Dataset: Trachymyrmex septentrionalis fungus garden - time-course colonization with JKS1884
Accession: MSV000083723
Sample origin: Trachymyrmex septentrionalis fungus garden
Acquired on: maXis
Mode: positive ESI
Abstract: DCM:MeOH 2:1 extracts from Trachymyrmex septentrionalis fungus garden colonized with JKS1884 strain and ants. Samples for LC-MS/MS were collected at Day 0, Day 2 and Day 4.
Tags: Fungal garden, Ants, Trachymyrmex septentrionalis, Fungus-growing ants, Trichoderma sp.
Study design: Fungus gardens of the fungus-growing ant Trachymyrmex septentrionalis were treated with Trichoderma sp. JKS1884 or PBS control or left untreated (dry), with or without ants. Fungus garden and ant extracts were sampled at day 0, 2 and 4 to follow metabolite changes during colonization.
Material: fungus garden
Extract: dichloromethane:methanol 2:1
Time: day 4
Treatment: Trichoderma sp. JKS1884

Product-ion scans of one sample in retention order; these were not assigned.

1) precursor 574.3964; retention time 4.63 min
215.176[100.0]
228.135[68.8]
440.283[34.6]
341.217[34.0]
525.336[32.3]
324.232[19.5]
183.149[16.7]
263.051[15.9]
298.212[13.2]
211.146[12.0]
337.129[12.0]
229.141[11.2]
441.286[10.2]
572.037[10.0]
145.107[8.8]
118.126[8.7]
201.166[8.7]
526.335[8.3]
261.148[8.1]
409.275[7.6]
373.199[7.5]
192.115[7.3]
213.157[7.1]
303.168[6.6]
233.154[6.6]
321.172[6.5]
342.227[6.4]
257.118[6.3]
319.158[6.1]
216.187[6.0]
211.099[5.6]
217.179[5.6]
128.076[5.5]
259.131[5.3]
135.123[5.3]
214.118[5.2]

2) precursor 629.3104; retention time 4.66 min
315.159[100.0]
187.077[96.8]
269.155[19.6]
316.167[17.6]
188.082[15.6]
337.139[10.5]
199.080[9.5]
333.162[8.5]
187.150[8.1]
287.127[7.9]
197.084[6.8]
95.092[6.7]
273.139[6.7]
151.080[6.3]
341.081[6.2]
379.213[6.0]
227.145[5.7]
213.069[5.5]
171.079[5.3]
233.111[5.0]
361.164[5.0]
215.187[4.9]
247.164[4.9]
257.064[4.9]
185.094[4.9]
316.126[4.7]
357.204[4.7]
627.327[4.6]
159.093[4.5]
211.114[4.4]
114.136[4.4]
223.126[4.4]
317.206[4.3]
241.087[4.3]
270.052[4.3]
136.080[4.2]

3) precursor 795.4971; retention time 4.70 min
270.144[100.0]
383.227[61.1]
482.297[39.6]
271.132[38.4]
483.281[32.0]
384.214[31.1]
142.089[20.3]
229.156[19.6]
567.348[17.1]
568.348[15.5]
484.292[11.4]
385.220[8.7]
569.339[7.8]
355.235[7.4]
341.219[6.9]
342.203[5.6]
243.142[5.5]
356.214[5.3]
215.144[4.9]
214.153[4.7]
272.133[4.7]
454.290[3.4]
230.167[3.3]
114.094[3.3]
568.274[3.1]
217.149[3.0]
257.107[3.0]
129.072[2.9]
199.150[2.9]
231.163[2.9]
242.146[2.9]
391.221[2.9]
115.101[2.8]
324.191[2.8]
263.143[2.7]
357.220[2.7]

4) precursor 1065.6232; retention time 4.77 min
469.263[100.0]
384.212[41.6]
271.128[23.7]
369.216[19.1]
470.269[15.0]
385.217[8.8]
272.124[6.5]
370.212[6.4]
328.186[6.1]
356.217[5.3]
838.473[4.1]
147.048[3.6]
341.222[3.3]
471.268[3.2]
837.469[3.2]
357.221[3.0]
625.696[2.9]
386.208[2.9]
310.179[2.6]
734.404[2.5]
571.285[2.4]
209.118[2.3]
284.176[2.3]
401.150[2.1]
477.301[2.1]
736.399[2.1]
408.960[2.1]
1030.239[2.1]
455.153[2.1]
455.245[2.0]
620.241[2.0]
1046.278[2.0]

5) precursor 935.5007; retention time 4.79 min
935.501[100.0]
581.240[7.3]
294.097[7.2]
137.100[6.5]
95.048[6.1]
137.135[6.1]
485.327[5.4]
517.282[5.4]
301.076[5.2]
591.249[5.1]
147.047[5.1]
173.104[4.9]
163.040[4.9]
189.112[4.9]
219.170[4.9]
227.064[4.8]
456.338[4.8]
190.129[4.7]
370.121[4.7]
617.350[4.5]
195.070[4.4]
241.162[4.4]
271.151[4.4]
455.197[4.4]
253.198[4.3]
495.274[4.3]
199.102[4.3]
245.117[4.3]
263.148[4.3]
315.192[4.3]
770.247[4.3]
304.047[4.2]
329.178[4.2]
226.081[4.1]
249.152[4.1]
310.109[4.1]

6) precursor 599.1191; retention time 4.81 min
599.116[100.0]
300.061[77.8]
557.106[68.8]
258.056[44.5]
301.067[21.8]
515.091[20.4]
558.105[15.8]
261.183[10.8]
185.096[10.0]
191.178[9.6]
302.070[8.5]
539.093[8.3]
556.108[7.9]
369.214[7.0]
259.056[6.6]
119.091[6.4]
277.175[6.1]
315.206[5.7]
211.144[5.7]
201.156[5.6]
530.290[5.4]
559.105[5.4]
228.133[5.3]
207.175[5.3]
256.129[5.3]
387.182[5.3]
205.199[5.2]
358.180[5.2]
362.229[4.9]
583.384[4.8]
353.244[4.6]
142.954[4.5]
221.071[4.5]
233.163[4.5]
247.169[4.5]
189.172[4.4]

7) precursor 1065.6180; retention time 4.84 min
469.264[100.0]
384.213[59.2]
470.266[37.1]
271.130[34.0]
369.213[26.5]
385.211[12.6]
370.213[11.2]
356.217[10.5]
455.251[9.0]
272.129[8.6]
837.492[6.8]
471.266[6.7]
257.117[5.4]
266.153[5.2]
337.153[4.2]
357.211[4.0]
284.166[3.9]
329.197[3.7]
543.252[3.6]
838.459[3.6]
347.127[3.5]
371.219[3.4]
129.062[3.3]
386.220[3.3]
463.162[3.2]
387.231[3.1]
707.231[3.1]
651.244[3.1]
667.109[3.0]
679.880[3.0]
200.146[2.9]
331.155[2.9]
471.218[2.9]
549.208[2.9]
558.262[2.9]
279.153[2.8]

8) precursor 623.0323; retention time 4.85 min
540.005[100.0]
623.033[95.6]
477.989[41.8]
558.017[37.0]
475.993[25.1]
393.971[24.2]
455.987[19.8]
413.976[16.6]
415.972[14.5]
331.955[13.7]
541.007[12.6]
351.959[9.6]
289.941[7.9]
457.983[5.8]
478.988[5.5]
125.996[5.0]
353.954[4.8]
395.967[4.8]
290.927[4.7]
269.936[4.5]
291.936[4.4]
329.956[4.1]

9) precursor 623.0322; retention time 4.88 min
540.006[100.0]
623.033[96.0]
477.988[38.8]
558.018[35.7]
393.970[20.0]
475.992[19.7]
455.986[18.8]
415.972[13.5]
413.976[12.8]
541.007[10.9]
331.954[8.4]
351.960[8.3]
457.984[5.3]
289.943[5.0]
478.984[4.7]
353.956[4.4]
291.940[4.1]
373.963[4.0]
352.947[3.8]
287.948[3.7]

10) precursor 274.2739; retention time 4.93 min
274.273[100.0]
256.266[22.3]
106.091[9.4]
230.244[5.3]
257.269[4.1]
102.099[3.3]
229.199[2.3]
106.072[2.2]
143.090[2.2]
123.112[2.1]
217.123[2.1]
171.126[2.0]
235.167[2.0]
217.005[1.9]
147.120[1.8]
132.089[1.7]
157.104[1.7]
115.968[1.7]
233.103[1.7]
233.003[1.6]
162.096[1.5]
181.056[1.5]
210.024[1.5]
230.990[1.5]
241.198[1.5]
126.132[1.4]
159.085[1.4]
167.036[1.4]
198.218[1.4]

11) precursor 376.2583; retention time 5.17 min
376.258[100.0]
302.186[31.4]
292.202[25.2]
209.129[17.0]
293.187[15.5]
275.175[9.2]
218.130[6.9]
303.188[4.4]
208.146[4.1]
358.248[3.0]
219.115[2.4]
294.189[2.3]
210.130[2.1]
125.075[1.5]
276.179[1.5]
126.059[1.5]
274.192[1.3]
191.120[0.8]
343.226[0.8]
359.250[0.7]

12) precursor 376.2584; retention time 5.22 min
376.258[100.0]
302.184[37.9]
292.201[35.3]
209.130[26.6]
293.186[18.2]
275.174[11.1]
218.130[8.6]
303.188[6.4]
358.249[5.6]
208.145[4.0]
210.129[3.7]
219.117[3.1]
274.188[3.0]
294.191[2.9]
126.059[2.8]
125.075[2.4]
276.172[1.6]
191.120[1.4]
343.219[1.0]
228.116[0.8]

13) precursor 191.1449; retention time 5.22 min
107.054[100.0]
121.069[58.2]
133.066[25.8]
146.076[25.5]
161.098[23.8]
108.058[22.2]
132.060[19.2]
145.067[18.8]
103.059[17.2]
105.073[16.4]
131.054[14.5]
149.098[10.0]
128.068[9.7]
147.078[7.5]
106.078[6.9]
162.101[5.0]
122.072[4.0]
144.099[4.0]
133.103[3.8]
131.090[3.3]
117.073[3.3]
135.089[3.2]
115.058[2.9]
189.128[2.9]
162.068[2.7]
159.074[2.5]
116.069[2.4]
95.055[2.4]
134.077[2.2]

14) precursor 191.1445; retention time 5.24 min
107.054[100.0]
121.069[59.7]
103.060[17.3]
135.085[11.6]
131.051[10.7]
146.075[10.5]
161.096[10.3]
132.061[9.5]
162.104[6.3]
145.069[6.0]
149.099[5.5]
189.125[4.8]
133.065[4.7]
105.077[4.6]
108.057[4.6]
133.033[4.3]
134.074[4.1]
133.104[3.9]
150.107[3.8]
136.083[3.5]
160.115[3.2]
122.044[2.9]
175.032[2.8]
135.051[2.6]
145.041[2.6]
123.071[2.5]
144.065[2.5]
128.984[2.5]
141.076[2.5]

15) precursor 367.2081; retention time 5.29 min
207.100[100.0]
208.104[18.0]
333.203[15.8]
246.127[11.8]
224.131[10.3]
205.126[9.4]
279.119[9.3]
135.083[6.2]
125.065[6.1]
147.084[5.5]
242.139[5.3]
170.118[4.9]
219.099[4.8]
151.074[4.8]
169.107[4.7]
136.111[4.0]
165.130[3.7]
234.129[3.5]
233.115[3.4]
202.133[3.4]
254.929[3.3]
262.143[3.3]
143.088[3.3]
126.131[3.2]
163.147[3.2]
215.055[3.2]
95.090[3.2]
131.089[3.0]
239.092[3.0]
273.103[3.0]
233.068[2.9]
149.039[2.9]
229.191[2.9]
145.104[2.8]
166.097[2.8]
180.100[2.8]

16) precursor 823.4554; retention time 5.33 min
257.115[100.0]
370.198[72.4]
455.248[38.5]
342.203[16.0]
371.201[13.5]
369.210[11.6]
284.160[10.8]
456.250[8.8]
258.116[8.7]
128.074[5.5]
343.198[4.2]
102.059[4.0]
271.133[3.0]
457.257[2.9]
243.132[2.3]
328.190[2.3]
285.164[2.2]

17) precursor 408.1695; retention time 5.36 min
149.063[100.0]
315.112[41.9]
259.049[34.3]
121.033[19.7]
287.081[18.4]
217.085[11.3]
167.073[9.3]
150.065[9.1]
297.101[8.1]
195.104[6.5]
241.038[5.2]
316.117[4.1]
260.053[3.4]
333.123[3.4]
288.083[2.9]
277.063[2.8]
223.026[2.8]
279.093[2.8]
269.070[2.5]
317.109[2.3]
103.013[2.0]

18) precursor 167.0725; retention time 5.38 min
123.047[100.0]
121.033[82.2]
95.055[41.4]
151.078[32.0]
122.036[16.3]
149.064[13.7]
111.048[13.2]
105.076[8.4]
110.042[6.2]
109.035[5.9]
96.060[5.3]
107.055[5.2]
124.049[5.2]
139.039[4.8]
131.053[3.4]
152.081[3.1]
103.058[2.8]
123.081[2.5]
95.087[2.4]
108.059[2.3]
150.065[2.1]
121.004[2.0]

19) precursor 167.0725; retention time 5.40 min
121.034[100.0]
123.049[69.3]
95.056[32.3]
151.080[14.4]
111.049[12.8]
121.070[8.2]
149.061[7.2]
139.042[5.4]
124.048[5.3]
110.038[4.3]
122.042[4.2]
107.067[3.8]
96.062[3.7]
105.074[3.1]
110.069[3.1]
105.017[2.9]
150.082[2.8]
108.063[2.6]
119.071[2.4]
123.090[2.4]

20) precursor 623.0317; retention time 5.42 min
540.006[100.0]
623.033[98.2]
477.989[43.4]
558.015[35.9]
393.969[26.1]
455.987[24.8]
475.993[23.6]
415.971[18.2]
413.976[17.6]
541.007[14.0]
331.953[12.0]
351.960[9.3]
289.943[8.5]
457.983[7.0]
395.966[6.5]
478.984[5.5]
353.954[4.9]
329.958[4.7]
290.928[4.7]
291.940[4.4]
245.937[4.3]
333.949[4.3]
373.964[4.3]
559.021[4.3]
269.937[4.2]
391.972[4.0]
204.975[3.9]
287.948[3.9]

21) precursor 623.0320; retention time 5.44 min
540.005[100.0]
623.032[91.4]
477.988[39.6]
558.015[30.9]
393.969[21.3]
475.993[20.3]
455.988[18.6]
413.976[15.4]
415.971[14.6]
331.953[11.7]
541.010[11.5]
351.960[7.6]
457.982[6.3]
289.941[5.8]
353.955[5.8]
373.961[4.8]
478.989[4.6]
269.937[4.5]
290.929[4.2]
291.938[3.7]
292.924[3.5]
395.969[3.4]

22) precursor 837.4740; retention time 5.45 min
271.130[100.0]
384.213[67.1]
469.263[36.7]
356.217[19.4]
284.161[17.3]
369.211[16.4]
385.217[13.0]
272.132[11.7]
243.137[9.8]
470.273[9.2]
370.196[8.6]
142.090[8.3]
342.202[7.8]
331.184[6.7]
266.154[6.1]
437.203[6.1]
257.111[5.9]
386.219[5.3]
273.130[5.3]
328.185[5.1]
102.059[4.8]
455.256[4.1]
274.116[4.0]
371.211[3.7]
525.315[3.2]
471.266[3.0]
438.191[2.8]
456.254[2.6]
507.306[2.6]
270.144[2.5]
310.172[2.5]
357.219[2.4]
251.125[2.4]
111.091[2.4]
277.115[2.4]
104.069[2.4]

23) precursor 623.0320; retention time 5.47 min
623.033[100.0]
540.007[96.4]
477.989[34.9]
558.018[30.8]
393.970[24.2]
475.994[20.3]
455.988[17.8]
541.011[14.8]
415.973[14.4]
413.976[13.5]
331.953[10.3]
351.960[8.1]
457.982[7.7]
289.943[6.3]
333.949[4.8]
353.956[4.7]
395.965[4.7]
478.990[4.5]
287.947[3.8]
291.941[3.8]
329.959[3.7]
269.939[3.6]
373.964[3.5]
559.023[3.5]

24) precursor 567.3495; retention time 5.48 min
270.144[100.0]
101.077[20.8]
142.089[15.4]
169.099[14.0]
282.180[13.1]
383.228[12.9]
211.144[8.8]
169.136[7.8]
271.148[7.8]
369.210[7.6]
201.164[7.4]
256.134[7.4]
197.126[6.3]
482.288[6.3]
242.151[5.6]
214.155[5.6]
114.100[5.1]
173.134[4.9]
279.140[4.1]
409.287[4.1]
224.142[3.6]
183.152[3.4]
310.211[3.4]
327.196[3.4]
323.216[3.3]
207.173[3.3]
384.217[3.2]
324.223[3.2]
355.193[3.2]
370.206[3.1]
504.329[3.1]
137.102[2.8]
254.183[2.8]
468.275[2.8]
367.258[2.6]
331.154[2.6]

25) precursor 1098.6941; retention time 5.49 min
1098.696[100.0]
318.299[32.8]
319.300[6.5]
1096.667[3.6]
136.082[3.4]
300.295[3.3]
215.136[3.1]
229.126[2.8]
282.186[2.8]
666.324[2.7]
385.183[2.6]
498.264[2.6]
242.153[2.5]
339.200[2.3]
301.289[2.3]
825.099[2.1]
478.277[2.0]
481.309[2.0]
997.626[2.0]
625.347[1.9]
597.341[1.9]
139.117[1.9]
390.190[1.9]
371.165[1.8]
633.328[1.8]
493.274[1.8]
147.111[1.8]
359.169[1.8]
622.026[1.8]
280.269[1.8]
355.197[1.8]
262.149[1.7]
299.095[1.7]
523.352[1.7]
546.268[1.7]
748.360[1.7]

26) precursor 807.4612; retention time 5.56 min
257.113[100.0]
370.196[88.7]
455.248[40.9]
356.181[23.6]
268.165[19.4]
342.200[15.4]
243.100[14.7]
371.202[14.5]
258.118[13.4]
441.238[12.5]
456.255[12.5]
328.186[11.2]
353.218[10.0]
102.060[7.6]
128.074[7.2]
369.207[6.7]
284.160[6.5]
169.099[5.7]
343.203[5.2]
269.168[4.2]
372.207[3.3]
267.181[3.2]
457.251[3.2]
354.219[3.1]
266.150[2.6]
259.122[2.6]
270.152[2.5]
415.283[2.3]
219.100[2.3]
357.187[2.0]

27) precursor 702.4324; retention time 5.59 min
356.181[100.0]
257.113[91.6]
441.233[64.5]
395.263[53.5]
369.212[53.3]
284.161[35.5]
201.161[32.6]
310.212[25.7]
357.184[21.8]
442.235[16.9]
370.202[15.7]
258.118[13.7]
678.418[12.9]
328.189[12.7]
197.131[11.8]
396.267[11.7]
271.130[9.1]
384.214[8.5]
455.250[6.9]
469.265[6.5]
185.091[6.1]
679.414[5.9]
367.234[5.9]
202.165[5.8]
128.073[5.8]
358.188[5.7]
285.163[5.2]
169.135[5.1]
341.185[4.9]
311.215[4.5]
184.076[4.3]
102.060[4.3]
371.207[4.2]
409.278[4.1]
341.217[4.0]
266.149[4.0]

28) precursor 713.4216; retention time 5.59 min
356.181[100.0]
257.113[87.6]
201.161[77.1]
369.211[64.9]
271.128[60.5]
441.234[58.8]
370.198[51.9]
617.403[50.8]
469.262[35.4]
384.209[33.9]
355.197[31.1]
324.229[29.5]
440.252[26.3]
455.255[22.9]
442.234[22.5]
242.113[22.0]
357.186[21.7]
409.280[20.9]
371.199[15.5]
211.145[15.2]
395.263[14.9]
284.161[14.6]
215.178[14.2]
128.077[13.7]
142.091[13.2]
353.218[12.4]
184.076[12.1]
410.284[11.4]
618.406[11.2]
328.182[10.9]
227.139[10.4]
329.202[9.4]
270.145[9.2]
454.254[9.2]
258.114[8.3]
256.127[8.1]

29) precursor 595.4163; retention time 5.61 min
310.212[100.0]
197.130[85.0]
211.146[40.2]
395.262[37.2]
201.162[29.8]
169.135[29.0]
183.151[26.7]
324.226[23.1]
215.179[18.3]
271.129[17.1]
311.215[13.9]
484.273[11.8]
256.131[11.6]
198.133[10.8]
258.142[10.6]
409.283[10.1]
309.221[8.4]
142.089[8.3]
396.272[7.3]
383.232[6.9]
227.138[6.5]
199.134[6.1]
485.279[5.7]
325.227[5.6]
340.226[5.4]
202.164[5.2]
187.075[4.9]
241.120[4.9]
102.059[4.6]
240.138[4.3]
385.204[4.3]
128.075[4.2]
296.193[4.2]
184.152[4.2]
373.241[4.1]
272.132[4.0]

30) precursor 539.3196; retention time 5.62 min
256.130[100.0]
271.127[79.3]
183.152[57.7]
211.147[53.8]
324.229[48.4]
270.147[45.1]
355.196[28.1]
384.215[27.7]
114.097[25.4]
142.088[24.8]
272.133[16.4]
257.128[13.4]
409.276[13.3]
101.077[13.1]
482.299[13.1]
383.229[13.0]
256.096[11.5]
242.111[11.3]
215.143[10.5]
483.276[10.4]
342.204[10.1]
242.153[9.2]
128.072[9.0]
385.214[8.8]
243.136[8.3]
212.158[8.2]
325.231[8.0]
214.155[7.9]
228.130[7.2]
341.219[7.1]
215.177[6.6]
356.215[6.4]
100.079[5.9]
298.211[5.7]
323.210[5.5]
213.146[5.4]
